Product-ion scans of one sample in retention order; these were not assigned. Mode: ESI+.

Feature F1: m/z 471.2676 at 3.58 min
• 471.270 / 100
• 469.256 / 48
• 468.264 / 19
• 89.060 / 16
• 199.126 / 16
• 146.098 / 13
• 228.129 / 10
• 177.113 / 10
• 239.147 / 10
• 435.710 / 10
• 401.219 / 9
• 136.008 / 9
• 347.010 / 8
• 410.222 / 7

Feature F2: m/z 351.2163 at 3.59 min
• 351.213 / 100
• 349.163 / 26
• 349.196 / 16
• 323.022 / 11
• 248.075 / 10
• 194.032 / 9
• 205.061 / 9
• 223.073 / 8
• 99.982 / 8
• 266.049 / 8
• 219.070 / 7
• 241.001 / 7
• 84.076 / 7
• 178.977 / 7

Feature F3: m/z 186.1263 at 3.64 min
• 163.115 / 100
• 181.127 / 29
• 79.023 / 13
• 186.130 / 12
• 145.098 / 10
• 93.036 / 10
• 144.846 / 10
• 107.049 / 9
• 109.097 / 9
• 118.998 / 8
• 167.142 / 7
• 170.108 / 7
• 93.019 / 6
• 176.055 / 6

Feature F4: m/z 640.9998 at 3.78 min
• 641.008 / 100
• 638.219 / 37
• 637.233 / 34
• 609.196 / 27
• 429.204 / 22
• 515.042 / 21
• 219.067 / 20
• 285.185 / 19
• 632.311 / 19
• 149.123 / 18
• 333.141 / 18
• 395.074 / 17
• 574.149 / 17
• 185.081 / 16

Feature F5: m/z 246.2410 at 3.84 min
• 246.241 / 100
• 177.101 / 10
• 112.077 / 8
• 225.088 / 8
• 100.083 / 7
• 163.018 / 7
• 234.088 / 7
• 150.971 / 7
• 106.086 / 5
• 150.084 / 5
• 125.111 / 5
• 137.097 / 5
• 207.035 / 5

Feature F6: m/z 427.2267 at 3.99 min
• 427.232 / 100
• 189.042 / 14
• 323.135 / 10
• 391.484 / 10
• 396.764 / 10
• 175.116 / 10
• 265.164 / 9
• 382.041 / 9
• 245.011 / 9
• 363.155 / 9
• 425.114 / 9
• 191.064 / 9
• 327.086 / 9
• 424.753 / 9

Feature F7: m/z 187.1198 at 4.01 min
• 187.120 / 100
• 181.122 / 21
• 163.118 / 15
• 167.066 / 11
• 176.022 / 11
• 147.019 / 10
• 185.060 / 9
• 163.001 / 8
• 176.929 / 8
• 127.092 / 7
• 127.074 / 7
• 182.132 / 7
• 163.936 / 7
• 79.053 / 6

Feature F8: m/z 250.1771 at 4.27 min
• 250.180 / 100
• 198.004 / 9
• 198.078 / 9
• 148.044 / 7
• 177.021 / 7
• 154.012 / 7
• 217.076 / 7
• 247.028 / 7
• 168.108 / 6
• 158.962 / 6
• 137.095 / 6
• 224.948 / 6
• 243.010 / 6
• 174.158 / 6

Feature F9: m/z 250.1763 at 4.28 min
• 250.175 / 100
• 117.087 / 11
• 115.114 / 10
• 239.118 / 8
• 233.187 / 7
• 98.984 / 7
• 241.079 / 6
• 125.096 / 6
• 173.152 / 5
• 149.004 / 5
• 176.101 / 5
• 211.059 / 4
• 228.074 / 4
• 240.117 / 4

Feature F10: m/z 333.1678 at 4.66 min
• 333.165 / 100
• 89.058 / 10
• 272.018 / 9
• 170.048 / 8
• 90.062 / 8
• 254.112 / 8
• 211.097 / 7
• 329.002 / 7
• 191.104 / 7
• 277.042 / 7
• 224.078 / 6
• 270.013 / 6
• 286.027 / 6
• 311.112 / 6

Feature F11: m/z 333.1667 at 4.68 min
• 333.167 / 100
• 301.005 / 12
• 304.122 / 10
• 97.063 / 9
• 288.029 / 9
• 308.894 / 9
• 280.140 / 8
• 261.095 / 8
• 331.176 / 8
• 183.012 / 7
• 198.996 / 7
• 202.128 / 7
• 331.141 / 7
• 331.277 / 7

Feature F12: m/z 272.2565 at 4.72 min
• 272.254 / 100
• 254.247 / 74
• 106.087 / 30
• 145.099 / 25
• 88.074 / 15
• 100.083 / 15
• 202.138 / 13
• 230.249 / 12
• 177.061 / 11
• 222.026 / 11
• 212.231 / 10
• 233.111 / 9
• 256.264 / 9
